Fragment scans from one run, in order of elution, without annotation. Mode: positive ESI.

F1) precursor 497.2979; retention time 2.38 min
495.2394=100.0, 478.2309=8.9, 468.0999=9.8, 467.1204=11.9
437.2365=16.3, 404.6540=11.4, 399.2416=8.1, 376.9215=10.3
363.1571=8.1, 318.1908=9.5, 315.0403=12.2, 312.9323=9.5
307.1175=8.9, 301.9860=11.9, 290.9851=10.0, 284.9559=7.9
284.0170=9.2, 253.1057=9.5, 240.1801=9.8, 225.8462=13.5
213.0461=8.7, 197.0352=8.7, 194.0816=8.9, 189.1192=9.2
176.0916=8.1, 129.1013=14.4, 120.0779=7.9, 80.9484=7.9

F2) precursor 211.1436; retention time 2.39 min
211.1418=100.0, 208.9924=12.7, 191.1111=11.2, 189.9943=10.5
188.9277=10.5, 183.1500=9.4, 172.8047=5.6, 170.9976=8.6
170.9713=7.9, 169.1217=12.7, 168.9792=11.6, 162.0066=9.7
159.1191=14.6, 155.0524=12.0, 152.9649=11.2, 152.0780=8.6
151.0652=7.5, 139.0788=16.1, 130.9993=11.2, 123.0693=14.2
123.0056=12.4, 99.0533=14.6, 97.0289=6.7, 87.0278=13.5
83.0206=9.4, 80.9921=23.2

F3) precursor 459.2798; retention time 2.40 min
447.5131=13.6, 444.2347=11.8, 395.9332=17.5, 346.2444=12.9
342.8885=17.5, 331.2103=11.8, 284.1818=12.5, 283.0041=11.1
265.1287=18.9, 258.9680=11.8, 223.1131=11.4, 221.1384=15.0
221.0479=12.9, 219.1160=10.7, 217.1323=12.9, 200.0337=13.2
196.9858=13.6, 177.0908=12.1, 173.1080=11.8, 161.0144=14.3
140.0680=11.8, 134.0881=11.8, 133.1028=15.7, 133.0777=15.0
108.8999=13.6, 89.0586=100.0, 87.0445=12.1, 84.0806=15.7

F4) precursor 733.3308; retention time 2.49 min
733.3316=100.0, 724.3319=16.9, 653.8633=19.5, 645.3192=22.5
577.2888=17.4, 543.7143=19.5, 525.9873=14.8, 490.0893=16.9
483.9955=18.2, 470.1853=16.1, 453.2845=16.1, 445.2617=16.9
437.2129=15.7, 428.2533=21.2, 428.1484=19.9, 371.1163=15.3
328.2012=19.5, 299.1678=17.4, 242.0711=25.9, 235.1034=14.8
226.0837=35.2, 187.8292=14.8, 185.1280=23.7, 185.0552=51.3
130.1088=19.5, 130.0649=17.4, 116.9411=18.6, 110.0978=18.2

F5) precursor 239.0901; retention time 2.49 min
239.0896=100.0, 237.1071=6.1, 229.9874=11.1, 228.0742=10.2
220.9255=6.4, 214.9852=8.0, 203.0517=9.9, 201.8596=5.4
199.0441=11.3, 199.0050=9.2, 182.0442=5.7, 181.9906=10.6
174.9865=7.3, 147.8593=10.6, 141.9588=10.9, 135.9778=7.8
133.9713=8.0, 121.9680=5.4, 84.9597=6.9, 83.0896=8.7

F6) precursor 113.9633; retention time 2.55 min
113.9634=100.0, 95.0567=5.2, 90.9482=19.0

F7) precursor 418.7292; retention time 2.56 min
418.7295=38.3, 397.1563=14.0, 396.1570=23.5, 394.2178=15.1
393.0120=13.6, 383.1711=15.9, 352.1681=19.3, 344.1865=14.8
334.1842=20.5, 317.1466=16.3, 311.2042=18.9, 283.1951=13.6
268.1091=14.0, 251.1201=13.6, 249.0943=22.4, 246.1062=14.0
245.1873=14.4, 202.9981=14.0, 159.0540=18.2, 152.1531=16.3
140.0724=13.3, 137.0628=14.4, 132.1021=42.8, 123.0957=13.6
110.0710=22.7, 94.0522=14.4, 93.0470=15.1, 86.0970=100.0

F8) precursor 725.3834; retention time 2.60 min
725.3825=100.0, 665.7165=17.8, 645.3563=24.9, 619.3588=15.6
570.5358=20.4, 559.7872=15.6, 421.2146=16.4, 402.2337=17.8
396.2151=19.1, 395.2088=28.0, 371.1110=19.1, 368.1163=16.9
363.0958=21.3, 341.1357=15.6, 307.1243=24.9, 306.8633=16.4
298.9530=17.3, 296.1472=16.4, 275.1667=16.0, 246.1352=18.2
245.1502=16.4, 242.1045=16.0, 225.1861=15.1, 173.1285=29.8
172.0643=25.8, 159.0908=30.2, 131.0835=15.1, 123.0529=17.8

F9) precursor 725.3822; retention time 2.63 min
725.3831=100.0, 715.8466=10.3, 690.5479=13.2, 667.8627=12.4
645.6796=10.8, 645.3521=21.1, 603.2911=11.3, 601.3748=10.8
564.0604=11.8, 527.2368=10.3, 525.3292=12.6, 515.2652=12.4
500.2502=10.8, 443.0852=10.0, 429.1848=14.5, 409.7718=11.6
406.8933=10.3, 291.0701=13.2, 267.1269=11.3, 239.0938=10.8
214.1565=10.0, 197.0448=10.3, 186.0833=12.1, 159.0851=27.6
143.0676=10.0, 142.0631=10.0, 132.0828=12.6, 86.0958=17.4

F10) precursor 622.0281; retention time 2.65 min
622.0275=100.0, 618.9667=2.7, 593.1877=3.5, 558.0152=6.7
546.9849=2.5, 540.0107=21.2, 539.7952=2.8, 539.0175=2.5
499.8473=2.5, 483.9169=2.5, 477.9859=3.5, 476.0001=5.2
455.9781=3.3, 429.9952=2.5, 415.9798=2.5, 403.9508=2.8
394.9753=2.5, 393.9762=5.1, 351.9767=2.6, 326.0360=2.5
292.0092=2.6, 289.9424=2.9, 269.9357=4.0, 247.9279=3.6
245.9376=5.4, 228.9189=3.6, 210.9219=3.5, 125.9913=3.3

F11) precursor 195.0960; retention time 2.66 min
177.0560=69.3, 171.9488=37.5, 167.0967=42.0, 155.9713=30.7
155.0248=26.1, 152.0752=56.8, 139.0753=42.0, 136.1119=71.6
135.0456=100.0, 115.9584=48.8, 113.9613=39.8, 79.0570=45.4

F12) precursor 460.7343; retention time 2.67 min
460.7345=31.0, 456.2419=10.2, 451.7140=10.4, 439.0652=8.2
429.2125=42.8, 380.9275=11.4, 378.6956=8.0, 378.1942=20.8
369.6829=8.5, 369.1924=10.7, 363.1930=9.0, 330.9814=11.9
295.0472=8.7, 283.1075=36.3, 263.1376=100.0, 263.0876=16.7
254.1588=29.8, 242.9608=9.0, 237.1364=9.0, 215.0098=9.0
211.0986=9.0, 210.0878=8.7, 209.1438=9.9, 206.0354=9.9
192.1115=9.0, 184.1088=10.2, 169.0786=9.2, 130.0694=9.0

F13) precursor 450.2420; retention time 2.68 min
430.2163=23.2, 416.9461=32.3, 407.2518=27.7, 402.1189=24.5
362.8509=28.4, 353.9882=27.1, 351.6985=25.2, 347.6682=34.2
301.0881=28.4, 294.9531=26.4, 284.0901=32.3, 280.9943=27.7
279.0867=48.4, 267.0489=25.2, 259.1633=22.6, 223.1587=25.8
189.1138=24.5, 188.0728=21.9, 169.8212=21.9, 159.0906=56.2
156.1004=39.4, 142.0695=45.2, 138.9296=23.2, 133.0999=24.5
132.1037=84.5, 123.1163=26.4, 111.0762=34.2, 86.0952=100.0

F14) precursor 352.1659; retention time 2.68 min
352.1666=100.0, 328.0974=3.8, 315.0291=3.4, 313.0456=3.3
310.9407=3.3, 309.0511=3.2, 300.8477=3.5, 287.9836=3.4
271.0888=3.9, 270.9714=5.3, 265.0036=3.3, 255.0584=4.0
242.1101=3.9, 211.0976=4.0, 205.0956=34.9, 194.9725=5.2
189.0740=14.1, 188.0695=27.6, 188.0178=3.4, 168.1054=3.2
147.0626=3.3, 146.0580=10.8, 144.0768=3.7, 144.0439=3.3
132.0780=3.3, 121.0870=10.0, 120.0801=80.5, 118.0522=3.2

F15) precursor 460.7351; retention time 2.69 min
460.7374=62.5, 457.8982=19.8, 456.8955=18.6, 443.2654=18.2
442.0130=20.2, 438.1726=13.8, 429.2128=42.3, 369.1885=22.1
367.1920=14.2, 364.2133=17.0, 363.9427=13.8, 350.1753=17.0
337.1370=23.7, 337.0721=15.4, 331.2133=13.8, 321.6723=14.6
297.1407=14.2, 289.1046=15.8, 287.1277=15.0, 264.1429=28.5
263.1408=100.0, 250.0345=13.8, 245.0739=17.0, 232.1302=14.6
177.1010=17.8, 167.1128=14.2, 139.9448=13.8, 123.1142=14.2

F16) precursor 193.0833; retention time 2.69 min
193.0842=100.0, 185.9565=13.3, 176.0711=22.8, 168.9456=28.5
158.9961=19.6, 151.9260=29.7, 146.0313=27.2, 135.1134=7.6
135.0441=62.6, 134.8870=15.8, 134.0147=20.3, 132.9219=20.9
131.9255=24.0, 130.0668=38.6, 127.9559=8.2, 125.9634=15.2
121.1649=26.0, 120.0837=27.9, 99.0009=22.2, 83.0479=25.3

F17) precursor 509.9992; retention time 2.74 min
507.7541=8.1, 507.5069=20.8, 507.2584=34.8, 507.0075=26.6
506.7551=80.7, 496.7518=15.1, 490.2642=7.8, 477.7341=6.1
469.1590=8.1, 437.2508=8.6, 436.9111=7.5, 329.1502=7.3
227.1033=8.7, 226.1172=9.5, 213.0788=9.4, 209.0912=10.0
201.0872=23.2, 198.1231=6.4, 185.0907=10.8, 173.0934=16.7
130.0507=11.7, 129.1019=100.0, 105.0583=6.4, 104.0507=25.5
102.0553=28.1, 86.0977=28.4, 84.0793=25.5, 75.0263=6.0

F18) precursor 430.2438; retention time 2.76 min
430.2455=100.0, 404.9262=1.8, 368.9378=1.8, 339.2244=1.5
335.1091=1.6, 323.1100=1.5, 298.2036=2.8, 293.0758=2.1
276.9816=1.6, 255.1607=1.5, 242.1404=2.9, 219.0096=2.3
218.0816=1.6, 217.1262=5.9, 216.1244=45.8, 195.0983=1.8
175.8745=1.9, 175.0282=1.5, 173.1248=1.6, 160.0654=1.6
159.0639=11.1, 144.0692=2.0, 123.1170=5.6, 115.0374=2.1
99.0448=4.2, 86.0171=1.5, 82.9438=1.6, 79.0531=2.0

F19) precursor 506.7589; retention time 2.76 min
506.7590=100.0, 502.2677=21.4, 502.0017=21.4, 499.5952=10.8
498.7859=10.1, 497.7883=17.7, 486.0119=13.0, 469.1971=10.1
467.9940=11.8, 465.1724=9.6, 454.9568=10.6, 424.1908=9.6
417.0806=10.8, 413.1444=12.5, 345.1497=11.8, 327.0833=12.0
307.0609=9.6, 240.1341=12.0, 226.1139=12.3, 225.1152=10.6
215.1484=17.0, 179.1160=13.3, 158.0481=12.8, 129.1040=23.6
104.0576=12.0, 102.0532=18.7, 86.0949=27.5, 84.0789=28.5

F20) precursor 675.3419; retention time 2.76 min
675.3413=100.0, 673.3295=19.8, 649.0968=18.9, 631.6575=17.0
593.9600=17.0, 558.5593=21.2, 545.9000=19.8, 476.3272=17.0
434.1835=18.9, 379.0643=17.5, 373.1906=20.3, 362.2367=16.0
354.1624=18.9, 344.1252=16.0, 298.0627=24.5, 296.9043=20.3
294.1702=21.2, 293.0505=25.5, 267.1157=16.0, 255.1037=18.9
248.9313=19.3, 240.1315=32.5, 226.1231=29.7, 210.8869=16.0
143.0792=17.0, 130.1006=25.5, 129.1023=55.2, 84.0797=27.8

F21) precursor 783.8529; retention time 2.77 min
783.8521=100.0, 781.5048=7.7, 755.3576=11.0, 741.3559=8.2
690.8370=7.7, 666.7824=8.0, 567.2295=7.1, 559.5410=9.0
544.1975=8.8, 543.1984=6.7, 487.1688=6.5, 482.3849=10.3
415.1793=7.3, 382.9870=6.5, 348.7176=6.5, 342.2072=6.9
272.7627=7.5, 262.8652=6.7, 250.1269=7.1, 226.1283=6.9
213.0945=7.1, 203.0573=8.0, 196.9626=7.1, 143.0348=8.8
129.1027=53.7, 122.1000=8.6, 120.0780=15.5, 84.0443=7.1

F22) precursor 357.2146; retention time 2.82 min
357.2148=100.0, 347.0016=5.0, 341.2399=5.3, 335.0954=6.4
327.8210=6.9, 306.8276=4.6, 289.0954=8.5, 288.7914=5.0
282.1108=8.1, 250.1551=88.9, 241.1165=4.6, 228.1238=11.3
217.1335=7.5, 216.1229=25.1, 206.9710=4.6, 202.1071=8.5
184.0908=6.2, 177.0956=5.0, 176.0915=4.4, 159.0648=33.4
144.0659=5.0, 143.0914=24.2, 140.1453=4.4, 135.0027=6.9
130.0672=4.7, 126.0513=5.5, 123.1155=20.0, 81.0689=5.0

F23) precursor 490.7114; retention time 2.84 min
490.7106=100.0, 488.2179=13.8, 482.1460=16.0, 472.9163=13.4
469.9126=11.9, 437.0316=16.7, 432.8981=12.3, 410.1376=16.7
385.7994=12.3, 382.0076=14.1, 354.1164=12.3, 353.1599=12.3
352.1028=13.8, 340.1023=13.0, 320.8270=14.9, 303.0161=11.9
284.1140=14.9, 270.9602=20.4, 265.9525=19.0, 246.0640=13.0
240.0435=13.4, 239.1450=16.7, 221.0072=12.6, 202.1175=15.2
187.1057=16.0, 147.1163=14.1, 140.0695=15.2, 125.0681=16.4

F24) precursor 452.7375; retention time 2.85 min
452.7352=50.3, 443.7325=9.1, 429.7355=3.0, 408.2363=3.9
380.2351=4.4, 371.2083=5.5, 370.6969=6.7, 370.2023=18.5
361.1921=16.6, 356.1996=4.3, 350.1651=8.7, 321.6735=5.3
312.6706=7.7, 274.1549=3.0, 264.1402=17.3, 263.1387=100.0
263.0950=3.9, 254.1620=8.7, 237.1359=3.8, 167.1164=3.0
157.0922=3.1, 155.0786=3.4, 126.0535=3.8, 120.0837=8.3
112.0866=6.8, 86.0948=5.3

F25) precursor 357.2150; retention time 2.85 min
357.2154=100.0, 355.2038=9.7, 323.1472=9.7, 323.0056=14.5
312.9451=9.4, 306.1069=8.9, 295.1966=12.8, 254.9073=10.7
251.1603=9.9, 250.1539=88.5, 245.1494=13.5, 227.1403=8.7
225.0739=10.7, 216.1282=54.1, 213.1720=9.2, 203.0523=8.7
202.1111=18.9, 198.1265=9.7, 184.1297=9.2, 165.0944=10.2
161.0641=10.2, 159.0681=35.7, 131.9288=9.9, 122.0717=9.2
119.0830=10.2, 115.0397=24.5, 99.0432=9.9, 81.0708=10.7

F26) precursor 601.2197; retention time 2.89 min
601.2207=100.0, 597.3515=12.4, 591.6180=11.9, 544.2855=11.6
515.7262=12.1, 511.4397=14.3, 469.0661=11.6, 453.1910=9.4
452.2148=9.7, 425.1833=21.0, 418.0738=10.5, 410.0564=9.2
394.0876=12.4, 378.9910=9.4, 371.1853=10.5, 367.1005=12.7
363.1167=9.2, 355.1989=10.8, 344.0283=10.2, 324.0768=9.4
267.1522=14.0, 259.0575=9.2, 256.9602=8.4, 223.1094=9.2
218.8934=10.0, 159.0905=18.3, 127.1295=8.9, 126.1255=84.4

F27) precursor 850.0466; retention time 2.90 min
809.0103=19.6, 807.9963=100.0, 782.0046=7.4, 765.2042=9.4
757.0020=12.1, 731.1890=9.4, 675.9838=11.7, 658.4230=9.6
639.0801=8.1, 638.9212=13.2, 526.6913=8.5, 451.9727=8.1
417.3921=8.3, 371.9078=9.1, 363.1884=8.7, 359.9529=11.7
350.9653=8.3, 350.4087=9.1, 299.9363=9.4, 295.1983=8.3
278.9218=7.9, 262.1366=8.3, 248.9221=14.7, 245.9333=19.8
243.9377=8.9, 227.9252=9.1, 181.9540=7.9, 141.0994=7.9

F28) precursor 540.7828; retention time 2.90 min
532.5336=15.3, 507.5010=100.0, 498.4923=65.3, 480.0184=12.3
458.2304=13.8, 430.0727=12.3, 423.2072=17.9, 418.9155=13.4
409.2179=11.9, 402.0093=12.3, 399.9923=14.2, 379.2062=16.0
367.9572=16.4, 362.2398=14.6, 355.8908=14.6, 339.2239=12.7
321.9805=12.7, 312.1541=12.7, 312.0885=11.6, 306.1382=11.9
253.0052=11.9, 244.0985=11.9, 188.9941=14.9, 171.0786=15.7
132.0998=13.4, 120.0768=11.9, 115.0857=12.7, 81.0291=12.7

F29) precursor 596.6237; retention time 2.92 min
580.2648=10.7, 564.0740=8.2, 546.9532=7.8, 546.7831=9.5
540.9236=21.3, 540.5912=16.1, 540.2552=37.0, 539.9185=48.1
539.5858=100.0, 539.1531=9.9, 489.2320=7.9, 465.2241=8.2
454.9087=7.3, 418.2150=13.4, 416.7318=7.6, 312.1577=12.1
286.8594=7.4, 263.1430=14.2, 263.0765=10.0, 225.0962=13.2
214.0829=7.9, 195.0730=17.9, 171.1161=7.1, 156.0784=13.1
155.0815=8.9, 143.1183=20.5, 127.0872=10.2, 110.0687=10.2

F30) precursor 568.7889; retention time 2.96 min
564.5375=14.9, 542.2973=36.4, 540.5897=41.8, 540.2528=20.9
539.9233=47.5, 539.5906=100.0, 488.8940=25.3, 488.5650=36.4
485.2869=14.9, 481.0173=15.2, 464.2123=19.0, 454.7791=16.1
405.2023=17.4, 404.1900=16.8, 379.6721=22.2, 314.6927=18.0
314.1988=26.3, 308.1324=16.1, 263.1405=47.8, 252.1333=15.8
244.1411=43.7, 235.1246=16.1, 228.1147=17.1, 213.0818=20.6
175.1012=14.6, 110.0683=32.6, 96.0417=15.5, 86.0969=41.1

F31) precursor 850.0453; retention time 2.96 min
808.9992=14.4, 808.0010=100.0, 701.8738=5.4, 675.9927=6.6
655.9429=5.0, 588.9021=5.8, 586.0511=6.0, 543.9600=8.0
519.2847=5.4, 422.2012=7.0, 411.9359=5.2, 377.0381=6.1
320.9230=5.4, 300.1432=7.6, 298.9084=6.7, 297.9324=5.4
261.0792=5.7, 249.8984=5.0, 246.9237=6.7, 245.9328=5.2
243.9402=5.4, 238.1218=6.7, 228.1469=6.1, 227.9257=9.5
226.0122=5.0, 211.1036=5.4, 165.9421=7.0, 151.0058=6.9

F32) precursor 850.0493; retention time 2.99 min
850.0575=11.5, 843.3792=5.2, 839.8882=8.1, 838.3897=8.8
809.0110=21.2, 808.0007=100.0, 771.0457=8.1, 697.4158=6.1
688.3743=4.8, 676.0131=4.9, 658.9026=5.1, 655.9937=5.1
561.5855=6.1, 543.9603=5.2, 377.9775=4.8, 362.9376=5.2
361.7924=5.7, 308.9369=4.9, 284.8968=5.1, 281.1231=10.1
268.8293=5.3, 245.9370=5.6, 233.9224=7.7, 230.9229=4.9
227.9387=9.2, 196.1153=6.7, 156.0015=6.3, 101.0701=6.0

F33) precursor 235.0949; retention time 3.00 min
235.0950=100.0, 230.9992=9.6, 217.0656=9.6, 213.1164=14.5
210.9578=9.3, 192.0979=10.5, 192.0821=9.0, 190.0711=4.9
176.9589=10.2, 161.1290=7.3, 157.0792=10.2, 134.0958=10.2
131.0467=12.5, 125.0164=7.8, 110.0801=12.8, 99.9859=7.0
95.0826=3.8

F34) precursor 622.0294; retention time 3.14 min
622.0306=100.0, 619.3557=2.0, 572.8140=2.1, 559.0480=1.9
540.0047=12.0, 539.8961=2.3, 455.9785=2.7, 434.0098=2.0
415.9814=1.9, 413.9787=2.8, 395.9706=2.1, 331.9493=6.5
329.9586=2.1, 309.9484=4.3, 309.1929=2.2, 292.9252=2.5
291.9453=2.4, 291.2355=2.3, 290.9255=3.5, 289.9420=5.1
245.9294=1.9, 243.9332=2.5, 227.9288=5.6, 224.0741=1.8
203.1058=2.2, 185.9522=2.4, 110.0719=2.3, 84.0808=2.3

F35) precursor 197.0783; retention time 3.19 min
197.0780=100.0, 186.0382=5.1, 180.9489=5.7, 174.9920=4.0
157.0246=10.1, 153.9711=3.5, 137.0987=12.2, 127.9747=6.0
109.1000=6.0, 84.9616=3.6, 83.9295=3.0

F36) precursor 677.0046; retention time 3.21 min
672.4230=46.4, 671.3471=54.5, 671.0021=95.5, 670.9498=42.9
670.6672=87.5, 657.4027=38.4, 650.2845=41.1, 563.2713=42.0
539.5949=74.1, 498.3021=51.8, 482.9749=45.5, 422.8532=42.9
412.2473=77.7, 368.2443=51.8, 367.1616=44.6, 320.9938=50.9
310.1355=100.0, 299.1727=38.4, 295.1764=43.8, 284.1093=68.8
281.1610=84.8, 272.1758=43.8, 263.1402=80.4, 252.1333=48.2
224.1392=48.2, 191.0923=42.9, 155.0806=46.4, 137.0573=44.6

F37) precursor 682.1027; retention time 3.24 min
682.1075=100.0, 680.2112=11.5, 647.1928=12.1, 603.3578=13.0
555.8015=11.8, 555.3391=11.8, 549.5160=11.2, 540.8392=11.5
539.9263=37.2, 539.5828=18.0, 469.7719=15.6, 460.4614=12.4
431.3385=11.2, 431.2009=12.4, 361.0620=18.3, 351.1361=15.6
350.1490=15.0, 310.1371=24.5, 288.1430=11.5, 271.1862=14.5
268.1451=17.4, 264.1456=15.0, 263.1304=14.2, 195.0729=11.2
186.0785=11.8, 179.0426=12.4, 155.0834=16.5, 127.0821=17.1

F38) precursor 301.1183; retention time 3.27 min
299.2828=18.1, 292.1279=20.8, 283.1044=15.4, 279.0393=15.4
273.1171=15.4, 256.1195=33.5, 255.1093=100.0, 247.0839=18.1
245.1569=16.7, 245.1228=23.1, 240.0995=15.8, 239.0828=47.1
237.1054=24.0, 227.1139=37.5, 217.1095=17.2, 213.1064=19.5
211.0961=23.1, 199.1213=28.5, 193.0928=16.7, 183.1071=18.1
182.0875=23.1, 177.1462=16.3, 168.0816=19.5, 160.1031=15.8
157.0876=18.6, 152.1625=15.4, 124.9535=22.6, 75.0253=14.9

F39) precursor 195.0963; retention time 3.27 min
195.0977=100.0, 188.9675=21.6, 178.0823=23.9, 178.0091=26.9
135.0403=61.2, 113.9611=32.1

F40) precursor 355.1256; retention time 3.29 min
355.1306=100.0, 353.1938=10.9, 353.1625=6.5, 326.1072=7.5
324.0981=9.7, 323.0968=32.4, 315.9700=7.7, 312.0394=5.5
299.1824=10.1, 285.1674=7.9, 285.0696=8.3, 275.1284=5.5
261.1834=6.9, 255.1967=6.5, 253.0305=5.9, 252.9848=5.5
252.9481=9.1, 235.0859=5.3, 233.0852=5.5, 223.1397=7.1
199.0948=10.3, 193.9822=4.9, 183.0063=9.7, 177.0131=6.9
164.9407=6.1, 159.1204=4.9, 159.0827=8.5, 148.0860=7.7

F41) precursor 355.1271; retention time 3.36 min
353.1876=15.6, 351.1435=8.8, 341.1132=6.6, 335.1838=14.0
331.2197=6.6, 324.1050=23.8, 323.1030=100.0, 323.0700=7.1
321.8855=10.7, 286.1928=10.4, 279.1149=21.4, 279.0902=9.6
279.0104=9.0, 255.2119=9.6, 245.9179=10.1, 239.1802=9.6
239.0716=6.8, 231.0526=13.7, 227.1283=14.0, 213.0616=9.3
208.0663=6.8, 189.0800=7.7, 179.0199=6.8, 173.0485=13.7
170.9543=6.6, 145.0483=9.3, 135.0003=9.6, 112.0814=8.5

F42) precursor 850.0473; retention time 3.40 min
850.0471=31.0, 808.9824=15.4, 807.9999=100.0, 791.5748=9.5
676.9850=12.3, 675.9619=11.5, 636.3001=12.1, 635.8017=11.3
635.2852=21.0, 586.2498=11.3, 585.7670=13.6, 585.2667=9.5
506.1909=10.2, 471.1872=9.3, 431.9403=10.0, 412.4580=9.3
394.1248=10.2, 317.9928=10.4, 297.9334=8.9, 275.0106=8.4
266.9235=8.7, 243.0377=10.6, 236.9613=26.0, 227.9247=9.3
217.1005=8.7, 213.1049=9.5, 187.1440=29.0, 175.9876=12.8

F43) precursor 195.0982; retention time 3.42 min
178.0564=68.9, 177.1639=77.8, 172.9956=88.9, 172.0565=93.4
154.9676=66.6, 152.0909=71.1, 141.9535=88.9, 139.0767=82.2
137.0613=91.1, 135.0408=100.0, 128.0744=75.6, 123.0517=95.6
121.0823=53.4, 89.0621=84.4, 81.0316=82.2

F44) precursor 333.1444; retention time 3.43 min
333.1468=85.4, 331.2208=7.4, 315.1299=16.0, 305.1419=7.5
301.1190=100.0, 291.1244=7.1, 283.1037=8.7, 273.1238=9.2
269.1303=12.4, 257.1337=6.9, 255.1130=70.6, 242.1054=8.3
241.0950=17.6, 240.0878=12.6, 227.1165=18.3, 227.0807=7.5
226.1050=6.9, 215.1088=8.5, 212.0957=17.0, 211.0844=10.9
198.0850=8.1, 190.0853=17.9, 188.0711=11.4, 174.0912=9.7
148.0762=14.5, 146.0580=8.9, 144.0817=13.8, 136.0769=8.0

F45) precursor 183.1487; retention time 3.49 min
179.0206=41.4, 161.0641=21.8, 159.9684=62.7, 156.1397=100.0
148.9783=15.9, 147.0477=5.0, 142.9632=11.8, 141.9567=90.0
140.9486=20.5, 137.9542=19.5, 130.9619=18.2, 123.0771=20.5
123.0368=14.6, 119.9636=17.7, 116.9732=10.9, 99.9450=16.4
93.0710=10.9, 89.9388=17.7

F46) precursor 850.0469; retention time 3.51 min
850.0500=23.9, 848.4075=8.5, 808.9959=14.2, 807.9976=100.0
743.9374=7.4, 675.9904=8.3, 645.0601=6.2, 588.0669=5.2
574.5643=6.0, 554.0295=5.9, 545.9763=5.4, 537.0499=5.1
525.0201=5.4, 492.1925=6.2, 472.0551=6.6, 425.0623=6.0
421.9314=5.4, 367.9265=6.2, 347.9811=6.0, 319.9563=6.2
246.9240=8.9, 245.9339=9.7, 228.9115=16.8, 227.9257=5.1
225.9320=7.3, 175.9870=5.9, 173.0568=5.4, 166.9261=5.1

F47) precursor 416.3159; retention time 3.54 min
416.3177=100.0, 414.3658=1.8, 413.3282=1.7, 409.7304=2.4
371.0987=1.7, 358.8760=1.8, 346.9345=1.9, 344.2864=2.1
343.2961=2.2, 300.1413=4.9, 299.1398=6.4, 285.9414=2.0
276.7084=2.6, 275.1474=2.4, 264.0401=2.9, 263.0272=1.7
257.9505=1.7, 257.1227=2.1, 245.1107=1.8, 239.0867=2.0
225.1646=1.7, 218.8661=1.7, 212.0802=2.1, 206.1861=2.1
197.0974=1.8, 164.0698=1.8, 155.1088=1.7, 110.0745=2.3

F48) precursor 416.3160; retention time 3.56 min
416.3176=100.0, 414.2909=12.1, 414.2326=10.5, 394.9466=10.0
375.9928=9.8, 357.0716=8.6, 329.1070=9.0, 307.2105=7.9
301.1494=10.5, 300.1426=17.4, 299.1408=100.0, 299.0904=10.0
286.8972=9.5, 280.1406=9.0, 271.1426=16.7, 255.1236=11.4
254.1259=10.5, 251.0999=10.5, 243.1176=11.7, 225.1491=8.1
225.1014=16.7, 225.0403=8.6, 211.1454=8.3, 162.9512=8.6
157.1025=9.3, 143.0146=9.0, 139.1131=7.9, 121.0627=7.6

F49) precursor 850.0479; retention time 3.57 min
850.0604=31.0, 809.0063=9.4, 808.0024=100.0, 807.8589=6.2
756.9545=5.8, 753.3814=7.7, 691.0630=6.4, 675.9748=10.4
658.0678=5.8, 648.3322=5.9, 589.4961=5.9, 506.4525=6.9
451.0378=5.9, 432.2016=6.7, 420.9872=5.6, 413.2047=5.9
337.1360=7.2, 324.9227=7.0, 320.8781=7.7, 302.9405=6.1
299.9327=6.7, 299.1858=6.4, 276.9800=6.7, 275.1338=5.9
264.9125=6.1, 245.9410=5.4, 228.9210=7.0, 153.9823=6.6

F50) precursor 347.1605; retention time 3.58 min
347.1561=100.0, 342.8483=17.3, 315.1200=17.3, 311.1465=15.0
309.1817=11.2, 304.0852=14.0, 301.1549=17.8, 268.9549=16.4
261.8362=19.2, 249.1717=13.5, 235.1448=12.2, 234.9918=10.7
228.1040=12.2, 225.0894=20.1, 223.0646=16.8, 216.1189=27.6
215.1158=64.5, 213.1650=19.6, 200.9590=9.8, 200.0937=15.0
180.0590=18.7, 179.0048=15.4, 174.9592=13.5, 167.0707=15.0
162.9928=15.9, 139.0085=17.3, 137.0106=15.4, 125.1332=20.6

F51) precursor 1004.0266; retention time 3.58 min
986.8281=13.1, 984.5107=6.9, 984.0488=6.9, 977.1523=10.7
944.9861=32.3, 943.9901=100.0, 940.9332=8.1, 919.1919=7.3
849.9175=8.6, 809.7636=7.3, 715.2749=7.7, 649.7443=9.6
569.0140=6.9, 549.1041=6.9, 466.9276=6.4, 438.2261=7.1
410.9449=7.1, 410.2200=6.4, 376.4564=7.3, 359.0278=6.4
350.1427=12.6, 284.1228=7.3, 222.0582=9.4, 204.0828=12.0
201.1008=7.1, 197.0663=7.3, 154.0483=8.1, 127.0854=7.3

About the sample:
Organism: Homo sapiens
MS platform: maXis 4G
Preparation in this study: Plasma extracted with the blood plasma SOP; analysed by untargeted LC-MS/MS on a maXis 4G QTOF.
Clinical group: liver cirrhosis
Material: blood plasma
Project: Nobel twin study blood plasma
Repository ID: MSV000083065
